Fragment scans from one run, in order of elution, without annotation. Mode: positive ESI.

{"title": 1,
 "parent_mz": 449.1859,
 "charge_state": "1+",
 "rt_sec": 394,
 "peakList": [[129.0246, 21], [130.0907, 3], [131.0919, 22], [132.0800, 2], [142.1845, 2], [146.9637, 10], [148.1342, 6], [151.1595, 2], [165.0561, 3], [191.0625, 3], [192.0919, 6], [193.0842, 2], [209.0693, 14], [210.0820, 15], [211.1671, 6], [242.9910, 100], [245.0476, 11], [275.0501, 6], [301.1599, 7], [313.1611, 14], [335.2726, 2], [337.2475, 3], [361.1841, 3], [369.2132, 2], [389.2455, 4], [391.1739, 3], [392.1301, 3], [393.0838, 48], [402.3819, 7], [403.4871, 4], [413.2818, 4], [417.1118, 29], [429.3659, 4], [431.4825, 91], [432.4955, 18], [440.2749, 7]]}

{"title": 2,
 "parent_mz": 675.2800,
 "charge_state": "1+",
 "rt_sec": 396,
 "peakList": [[198.9924, 1], [200.9896, 5], [239.0474, 1], [277.0208, 1], [331.0871, 2], [332.0901, 3], [333.0840, 15], [351.0947, 1], [387.1499, 2], [388.1530, 4], [389.1470, 18], [451.0308, 1], [505.0957, 1], [506.0997, 3], [507.0930, 21], [561.1593, 4], [562.1619, 16], [563.1561, 100], [618.2244, 10], [619.2189, 70], [675.2825, 15]]}

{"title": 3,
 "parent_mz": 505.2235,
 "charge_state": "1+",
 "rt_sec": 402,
 "peakList": [[105.9506, 1], [141.0704, 3], [143.9587, 1], [165.0876, 1], [169.0785, 1], [175.0157, 5], [239.0472, 11], [275.0239, 100], [293.0338, 3], [331.0866, 63], [349.0971, 4], [446.6926, 1], [449.0326, 34]]}

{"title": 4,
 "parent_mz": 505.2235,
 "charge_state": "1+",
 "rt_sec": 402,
 "peakList": [[239.0661, 1], [275.0106, 33], [331.1036, 24], [332.1447, 4], [354.7336, 2], [365.3172, 1], [375.2839, 3], [380.0260, 1], [393.3353, 3], [417.3088, 2], [420.0659, 2], [421.2112, 2], [428.3610, 3], [429.2420, 2], [431.2332, 2], [443.4017, 3], [445.1685, 10], [447.3410, 8], [449.0491, 87], [450.1222, 14], [459.3536, 2], [461.4632, 3], [462.4427, 2], [463.5212, 3], [468.5645, 3], [469.5102, 5], [472.4447, 4], [473.3533, 3], [486.5461, 10], [487.3655, 61], [488.3305, 100]]}

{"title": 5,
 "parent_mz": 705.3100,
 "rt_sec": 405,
 "peakList": [[188.9932, 2], [227.0080, 1], [245.0741, 3], [292.9825, 4], [301.1068, 2], [349.0700, 61], [363.0140, 2], [405.1045, 36], [419.1521, 72], [593.1951, 2], [645.3153, 2], [649.1793, 100], [687.4714, 4], [688.5577, 1], [705.3163, 11]]}

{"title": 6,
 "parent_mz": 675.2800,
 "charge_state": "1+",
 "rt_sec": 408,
 "peakList": [[198.9929, 1], [200.9896, 5], [239.0477, 1], [277.0208, 1], [331.0869, 2], [332.0900, 2], [333.0842, 15], [351.0946, 2], [387.1499, 2], [388.1534, 3], [389.1472, 18], [451.0298, 1], [505.0947, 1], [506.0995, 3], [507.0929, 21], [561.1593, 3], [562.1617, 13], [563.1559, 100], [618.2247, 7], [619.2189, 70], [675.2829, 14]]}

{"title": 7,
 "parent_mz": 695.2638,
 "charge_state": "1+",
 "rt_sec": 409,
 "peakList": [[427.1424, 6], [428.1459, 1], [489.0983, 4], [639.2030, 13], [640.2061, 2], [695.2656, 100]]}

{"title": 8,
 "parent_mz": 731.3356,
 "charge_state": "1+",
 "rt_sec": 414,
 "peakList": [[221.1467, 2], [255.2054, 2], [309.2870, 2], [351.2463, 2], [521.5026, 4], [522.4589, 2], [525.3730, 2], [539.3598, 2], [579.2543, 2], [580.4410, 2], [601.3723, 4], [611.2895, 2], [613.5112, 4], [643.3780, 2], [646.3370, 2], [654.4002, 2], [655.5649, 3], [658.4907, 2], [659.5513, 3], [669.4764, 2], [671.0811, 9], [672.0751, 5], [673.2921, 100], [674.3121, 6], [675.2859, 4], [687.4359, 4], [694.2449, 2], [695.6867, 5], [696.6104, 2], [699.5464, 3], [701.4290, 2], [712.9127, 8], [713.7117, 34], [714.6093, 14], [715.8779, 2], [722.3765, 2]]}

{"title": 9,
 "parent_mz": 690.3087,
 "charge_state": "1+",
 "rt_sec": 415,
 "peakList": [[177.1474, 2], [257.1588, 3], [265.1537, 3], [330.0863, 2], [344.1306, 2], [504.1736, 4], [505.3161, 8], [506.2582, 4], [516.2191, 3], [526.3281, 2], [557.3643, 3], [578.4711, 3], [584.6605, 3], [589.6585, 2], [599.7022, 5], [605.3138, 3], [613.3898, 3], [617.3962, 2], [627.2548, 5], [628.5953, 5], [630.1227, 20], [631.3359, 9], [632.3994, 8], [633.2209, 3], [645.9188, 4], [646.8013, 3], [647.4590, 9], [651.9693, 2], [654.2319, 6], [655.3499, 4], [670.7061, 6], [672.4069, 89], [673.5618, 100], [675.2787, 2], [681.0531, 4], [681.8188, 2]]}

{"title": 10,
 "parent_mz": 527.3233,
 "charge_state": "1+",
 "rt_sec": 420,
 "peakList": [[135.1263, 3], [191.1382, 25], [208.0967, 2], [209.1789, 1], [221.2070, 1], [227.1784, 2], [281.1912, 1], [325.2628, 2], [327.3363, 3], [328.2527, 5], [349.2305, 2], [355.1483, 1], [395.3682, 3], [397.0910, 4], [398.1463, 20], [401.3316, 2], [425.0273, 1], [437.3817, 2], [439.3368, 2], [453.4744, 4], [454.3588, 14], [455.1787, 2], [467.1742, 12], [468.1418, 2], [469.2983, 5], [471.2611, 2], [481.4677, 2], [483.2854, 2], [486.1147, 1], [491.4399, 3], [492.5013, 2], [495.4012, 1], [508.7207, 7], [509.6078, 31], [510.3950, 100], [511.0697, 3]]}

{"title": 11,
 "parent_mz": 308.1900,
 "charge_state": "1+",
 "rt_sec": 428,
 "peakList": [[73.0636, 2], [102.1095, 5], [109.0748, 1], [129.1075, 17], [143.1158, 1], [144.1488, 1], [151.1124, 2], [152.1686, 1], [171.1600, 20], [176.0739, 29], [194.1638, 1], [208.2251, 1], [209.2570, 2], [218.0978, 25], [231.1520, 1], [262.2273, 1], [267.1372, 100], [272.3032, 5], [273.2337, 1], [280.3011, 1], [285.1135, 17], [289.1700, 3], [290.1913, 16], [291.1448, 4]]}

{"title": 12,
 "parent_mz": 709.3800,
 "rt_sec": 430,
 "peakList": [[120.9461, 7], [184.0735, 100], [240.9867, 7], [258.0021, 7], [272.0321, 8], [541.8188, 7], [597.1135, 12], [649.3614, 18], [653.1818, 18], [655.6782, 10], [664.6534, 12], [665.6565, 60], [674.6345, 9], [692.4291, 14]]}

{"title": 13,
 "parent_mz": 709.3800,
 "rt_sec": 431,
 "peakList": [[179.1824, 4], [184.1338, 13], [337.1735, 4], [407.3141, 5], [409.2179, 6], [422.9941, 7], [449.2493, 5], [453.2618, 5], [479.3039, 5], [480.3365, 7], [481.2307, 26], [487.3249, 5], [561.2598, 4], [563.3745, 4], [579.3328, 14], [621.4001, 10], [623.3566, 5], [631.3636, 7], [633.2145, 10], [635.5020, 8], [649.2700, 61], [650.3423, 18], [651.4309, 26], [653.2366, 31], [663.4225, 8], [664.8559, 24], [665.6733, 72], [666.5175, 8], [667.4087, 10], [673.2703, 7], [677.4124, 7], [679.4513, 4], [690.3228, 11], [691.4019, 100], [692.3552, 48], [694.1918, 4]]}

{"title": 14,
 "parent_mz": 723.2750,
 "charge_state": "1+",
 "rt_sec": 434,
 "peakList": [[245.0827, 2], [311.0052, 2], [367.0804, 24], [423.1151, 9], [437.1556, 20], [611.1917, 4], [667.2573, 100], [705.5620, 2]]}

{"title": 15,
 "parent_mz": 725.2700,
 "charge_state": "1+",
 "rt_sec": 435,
 "peakList": [[189.0315, 9], [245.0944, 17], [246.0974, 2], [250.9822, 4], [301.1568, 1], [311.0003, 7], [312.0043, 3], [312.9977, 30], [367.0637, 17], [368.0669, 16], [369.0606, 100], [381.0793, 1], [382.0818, 2], [383.0764, 10], [425.1237, 5], [437.1423, 7], [438.1456, 11], [439.1391, 63], [612.1534, 1], [613.1490, 6], [668.2174, 2], [669.2115, 11], [725.2742, 6]]}

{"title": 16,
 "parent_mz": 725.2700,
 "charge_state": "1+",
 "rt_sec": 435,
 "peakList": [[245.0103, 2], [312.9607, 3], [367.0141, 3], [368.0535, 3], [369.0317, 22], [423.0837, 1], [424.0991, 1], [425.0784, 9], [437.1196, 2], [438.1423, 3], [439.1029, 19], [613.1190, 5], [667.1614, 3], [668.2690, 20], [669.1913, 100], [670.1076, 1], [725.2748, 7]]}

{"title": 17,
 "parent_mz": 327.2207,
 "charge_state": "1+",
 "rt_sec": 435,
 "peakList": [[98.9753, 2], [115.0868, 3], [116.0902, 1], [267.1636, 100], [268.1672, 18], [285.1742, 45], [286.1778, 10], [303.1854, 1]]}

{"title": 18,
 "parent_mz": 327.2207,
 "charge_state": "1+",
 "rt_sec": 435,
 "peakList": [[267.1299, 100], [268.1458, 14], [285.0706, 12], [286.0768, 2], [308.2214, 1], [309.1814, 3]]}

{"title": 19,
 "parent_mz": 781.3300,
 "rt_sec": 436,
 "peakList": [[109.8897, 6], [126.1283, 6], [174.0401, 8], [225.7837, 7], [237.8279, 7], [245.0901, 8], [306.0495, 7], [323.3643, 9], [367.0630, 55], [399.0623, 7], [405.0252, 7], [423.1190, 15], [437.1418, 38], [554.6794, 8], [647.5398, 7], [649.1320, 6], [649.1779, 7], [667.2118, 30], [723.2745, 100]]}

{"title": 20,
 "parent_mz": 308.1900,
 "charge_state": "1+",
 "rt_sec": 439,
 "peakList": [[123.1126, 3], [129.0591, 47], [141.1864, 3], [143.1240, 2], [144.1299, 2], [147.0565, 1], [159.1352, 2], [166.9389, 2], [168.1946, 17], [171.0620, 53], [176.1040, 91], [180.1941, 2], [181.0784, 2], [190.0439, 2], [195.1997, 2], [209.2352, 7], [211.2390, 3], [218.1627, 54], [221.1905, 1], [224.0796, 2], [244.2308, 2], [247.2397, 2], [248.1913, 5], [249.2534, 2], [250.2843, 2], [252.1510, 2], [262.2831, 2], [266.1675, 3], [267.1688, 100], [272.1881, 4], [273.3224, 9], [280.3469, 3], [285.1942, 13], [290.2565, 37], [291.2300, 27], [308.1878, 50]]}

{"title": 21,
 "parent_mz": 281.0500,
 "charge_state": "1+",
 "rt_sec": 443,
 "peakList": [[109.1349, 4], [111.1433, 2], [123.1393, 11], [137.1628, 6], [141.1347, 3], [151.0874, 5], [153.1367, 2], [155.1689, 2], [165.0382, 3], [169.1168, 7], [170.0666, 2], [171.1375, 3], [179.0993, 4], [180.1732, 4], [181.1837, 8], [182.1259, 2], [183.2129, 6], [193.1387, 8], [195.1940, 2], [205.1465, 4], [206.1322, 3], [207.1986, 9], [209.2467, 4], [219.1240, 3], [221.1964, 15], [222.2299, 2], [223.2565, 6], [235.1558, 13], [237.0873, 3], [239.0972, 4], [245.2256, 27], [246.1863, 6], [249.2128, 4], [253.2121, 8], [263.1402, 100], [264.2429, 8]]}

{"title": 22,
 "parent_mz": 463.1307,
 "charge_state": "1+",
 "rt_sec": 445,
 "peakList": [[163.1784, 3], [179.1281, 4], [267.2296, 4], [289.3085, 4], [291.2027, 4], [321.2758, 4], [333.3549, 7], [347.1541, 9], [349.1883, 5], [361.3382, 4], [363.0471, 4], [371.3308, 4], [375.3174, 8], [377.2355, 3], [385.3213, 4], [387.3215, 5], [389.3333, 5], [391.3476, 5], [401.2976, 5], [403.1765, 35], [404.2924, 5], [405.2333, 26], [407.2421, 11], [417.1131, 6], [419.2078, 8], [421.2361, 7], [426.7854, 11], [427.4962, 14], [428.3734, 5], [431.2056, 14], [433.2603, 8], [444.5222, 22], [445.3636, 100], [446.3278, 25], [454.3246, 5], [454.9993, 14]]}

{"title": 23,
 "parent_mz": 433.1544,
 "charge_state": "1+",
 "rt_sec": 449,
 "peakList": [[159.0398, 3], [187.1107, 1], [193.1339, 1], [215.1250, 12], [223.0505, 9], [226.9903, 2], [245.0118, 12], [271.2183, 6], [279.1102, 36], [321.0269, 35], [335.1541, 47], [377.0932, 100], [401.3787, 2], [415.2975, 4], [416.2977, 1]]}

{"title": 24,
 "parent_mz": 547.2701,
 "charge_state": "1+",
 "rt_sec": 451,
 "peakList": [[209.1713, 2], [237.2571, 2], [269.2986, 2], [281.0748, 2], [319.2056, 3], [320.1101, 4], [329.1539, 2], [396.3150, 2], [403.1753, 3], [404.3011, 2], [417.1414, 4], [419.2088, 2], [435.1938, 2], [459.3850, 4], [461.4258, 2], [462.1580, 2], [465.1442, 2], [469.3089, 2], [471.2942, 2], [473.3592, 4], [474.8270, 3], [487.0897, 13], [488.3682, 3], [489.3073, 12], [491.1318, 41], [502.3972, 2], [503.4653, 7], [505.3322, 2], [511.3860, 6], [512.4268, 2], [515.0378, 2], [528.5808, 11], [529.4172, 100], [530.3909, 60], [535.9883, 2], [538.4606, 3]]}

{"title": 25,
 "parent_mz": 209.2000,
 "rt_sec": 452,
 "peakList": [[107.1240, 1], [109.1422, 8], [111.1340, 1], [113.1194, 4], [123.1201, 2], [127.1254, 2], [133.1469, 2], [135.1302, 7], [137.1213, 2], [139.0756, 23], [149.0868, 42], [151.0947, 15], [152.1701, 19], [163.1246, 9], [165.1742, 1], [167.1052, 34], [173.1868, 8], [177.1490, 4], [190.1441, 2], [191.1058, 100], [192.2011, 18]]}

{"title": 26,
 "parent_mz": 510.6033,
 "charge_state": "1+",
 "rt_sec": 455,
 "peakList": [[133.0843, 5], [134.0907, 5], [136.1063, 2], [149.0791, 1], [150.0856, 3], [162.1109, 10], [163.1171, 50], [164.1233, 31], [190.0836, 2], [191.0901, 40], [191.1120, 2], [192.0961, 100], [192.1172, 2], [193.1022, 36], [194.1051, 1], [209.1230, 3], [210.1290, 71], [211.1333, 3], [492.5934, 1], [510.6027, 2]]}

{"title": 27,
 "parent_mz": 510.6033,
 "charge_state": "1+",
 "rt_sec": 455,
 "peakList": [[133.1217, 2], [134.1125, 1], [149.1865, 1], [150.1033, 3], [162.1223, 4], [163.1251, 12], [164.1083, 3], [190.1506, 2], [191.1440, 18], [192.1084, 37], [193.1149, 14], [209.2393, 7], [210.1337, 100], [211.1133, 7], [454.1403, 2], [462.6787, 2], [463.6534, 25], [465.4141, 1], [490.7545, 4], [491.6652, 41], [493.5002, 5]]}

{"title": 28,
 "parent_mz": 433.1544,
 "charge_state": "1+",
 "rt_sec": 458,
 "peakList": [[141.1720, 2], [159.1161, 5], [193.1246, 1], [205.0473, 2], [215.1528, 11], [223.0652, 11], [227.0251, 2], [243.2491, 1], [245.0401, 10], [271.2431, 7], [275.1847, 2], [279.0611, 27], [279.8017, 1], [285.3128, 1], [289.1349, 1], [313.1512, 2], [318.9278, 1], [320.9936, 36], [323.0712, 3], [335.1495, 45], [336.0800, 2], [345.4051, 2], [348.3600, 2], [373.1405, 4], [375.0703, 4], [377.0710, 100], [377.9775, 1], [386.8423, 2], [389.3370, 4], [390.7480, 1], [397.2093, 3], [414.2312, 3], [415.2699, 22], [416.2261, 9], [424.2451, 6], [424.9364, 5]]}

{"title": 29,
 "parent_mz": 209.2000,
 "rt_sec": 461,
 "peakList": [[109.1219, 3], [111.1261, 2], [113.0702, 4], [121.1614, 3], [123.1419, 2], [124.0763, 2], [126.1163, 1], [135.1440, 6], [139.0863, 19], [147.1033, 2], [149.0088, 33], [150.0954, 1], [151.1757, 11], [152.1964, 20], [153.1752, 9], [163.0963, 11], [165.1239, 2], [166.9620, 28], [173.1733, 2], [177.1246, 1], [181.0990, 9], [182.2112, 32], [191.0981, 100], [192.1343, 21], [209.1990, 91]]}

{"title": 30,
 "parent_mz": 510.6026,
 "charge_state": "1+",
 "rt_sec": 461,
 "peakList": [[133.0844, 6], [134.0906, 5], [136.1063, 2], [149.0793, 1], [150.0855, 3], [162.1109, 9], [163.1171, 50], [164.1233, 33], [173.0793, 1], [190.0837, 2], [191.0901, 41], [191.1118, 2], [192.0961, 100], [193.1021, 37], [209.1229, 3], [210.1290, 76], [211.1335, 3], [255.2320, 1], [492.5950, 1], [510.6031, 2]]}

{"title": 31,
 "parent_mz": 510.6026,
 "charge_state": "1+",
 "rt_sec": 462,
 "peakList": [[133.1008, 2], [149.0899, 1], [150.1119, 3], [151.0967, 1], [162.1720, 4], [163.1388, 12], [164.1517, 3], [190.1254, 2], [191.1729, 17], [192.1366, 36], [193.0976, 13], [209.2404, 8], [210.1618, 100], [211.1024, 7], [389.8278, 1], [463.6709, 25], [490.6836, 5], [491.6796, 41], [493.4467, 3]]}

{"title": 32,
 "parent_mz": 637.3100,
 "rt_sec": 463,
 "peakList": [[337.0253, 4], [393.0883, 13], [394.0916, 3], [469.1195, 3], [525.1820, 34], [526.1854, 13], [581.2451, 100], [582.2484, 47], [583.2498, 3], [637.3076, 29]]}

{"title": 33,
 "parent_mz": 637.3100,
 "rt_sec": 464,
 "peakList": [[526.1408, 16], [527.3736, 14], [528.6840, 3], [529.9044, 1], [581.2482, 60], [582.0388, 100]]}

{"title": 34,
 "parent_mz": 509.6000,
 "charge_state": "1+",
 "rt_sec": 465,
 "peakList": [[133.0921, 3], [134.1160, 1], [135.0880, 1], [149.1214, 3], [150.1074, 3], [162.1559, 12], [163.1380, 13], [164.1127, 2], [190.1234, 6], [191.1444, 41], [192.0996, 47], [193.0988, 11], [209.1755, 79], [210.0959, 87], [211.1014, 5], [461.7738, 4], [462.6678, 31], [464.2026, 2], [490.7051, 51], [491.5681, 100], [492.2403, 4]]}

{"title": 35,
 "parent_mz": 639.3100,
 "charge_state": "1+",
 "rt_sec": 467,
 "peakList": [[147.1169, 1], [337.0248, 4], [338.0282, 4], [339.0285, 2], [393.0872, 5], [394.0906, 9], [395.0925, 8], [470.1210, 2], [471.1242, 3], [525.1779, 3], [526.1843, 16], [527.1868, 31], [581.2505, 2], [582.2474, 27], [583.2499, 100], [639.3135, 15]]}

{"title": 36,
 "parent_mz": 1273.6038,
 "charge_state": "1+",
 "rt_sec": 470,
 "peakList": [[90.0655, 2], [103.0923, 2], [118.8887, 2], [155.0978, 2], [176.1219, 2], [188.1336, 2], [193.8715, 2], [209.1944, 2], [324.3072, 2], [337.0222, 5], [393.0861, 12], [431.6703, 2], [511.2876, 3], [525.1788, 36], [526.1602, 4], [556.9648, 2], [576.2113, 3], [581.2433, 100], [637.3043, 27], [729.3712, 2], [757.5555, 3], [777.4388, 2], [869.1310, 2], [1038.1165, 2], [1233.2104, 2], [1235.7596, 3]]}

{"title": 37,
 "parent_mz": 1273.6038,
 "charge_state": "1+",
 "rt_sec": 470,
 "peakList": [[469.1170, 2], [525.1901, 12], [581.2719, 37], [637.3235, 100], [638.0414, 2]]}

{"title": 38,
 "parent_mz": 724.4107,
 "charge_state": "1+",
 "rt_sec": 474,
 "peakList": [[182.1938, 16], [200.0902, 9], [227.1523, 15], [323.2284, 30], [351.2809, 11], [370.2325, 9], [390.3546, 12], [425.3819, 9], [428.2174, 16], [442.8894, 19], [456.7548, 24], [470.0219, 17], [480.4316, 12], [482.5562, 10], [525.3514, 15], [535.3058, 13], [536.1366, 11], [597.6246, 8], [623.3841, 12], [626.4234, 14], [637.2986, 86], [638.4140, 67], [650.4633, 12], [659.3157, 10], [660.4419, 11], [663.6389, 9], [668.4930, 28], [671.7781, 13], [675.4965, 17], [681.7097, 30], [689.4708, 35], [690.6710, 38], [692.6260, 17], [695.7896, 24], [706.2516, 100], [707.6218, 52]]}

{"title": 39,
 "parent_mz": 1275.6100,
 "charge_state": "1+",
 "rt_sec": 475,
 "peakList": [[469.2310, 3], [470.2565, 2], [471.1826, 1], [525.1678, 10], [526.1801, 12], [527.2499, 4], [581.2955, 26], [582.2740, 34], [583.2842, 17], [637.3332, 66], [638.3617, 100], [639.3533, 55], [640.4210, 1]]}

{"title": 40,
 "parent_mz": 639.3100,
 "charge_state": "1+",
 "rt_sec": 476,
 "peakList": [[337.0247, 3], [338.0279, 3], [339.0300, 2], [393.0877, 5], [394.0906, 8], [395.0919, 7], [470.1228, 2], [471.1250, 2], [525.1772, 3], [526.1848, 14], [527.1871, 31], [581.2365, 2], [582.2477, 24], [583.2501, 100], [639.3135, 14]]}

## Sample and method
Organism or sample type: Homo sapiens
MS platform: LTQ Velos ETD
Material: cerebrospinal fluid
Clinical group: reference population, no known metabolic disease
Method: LC-MS/MS lipidomics, positive mode
Data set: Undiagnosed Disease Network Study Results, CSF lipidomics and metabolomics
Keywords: metabolomics, lipidomics, rare disease, cerebrospinal fluid, undiagnosed diseases
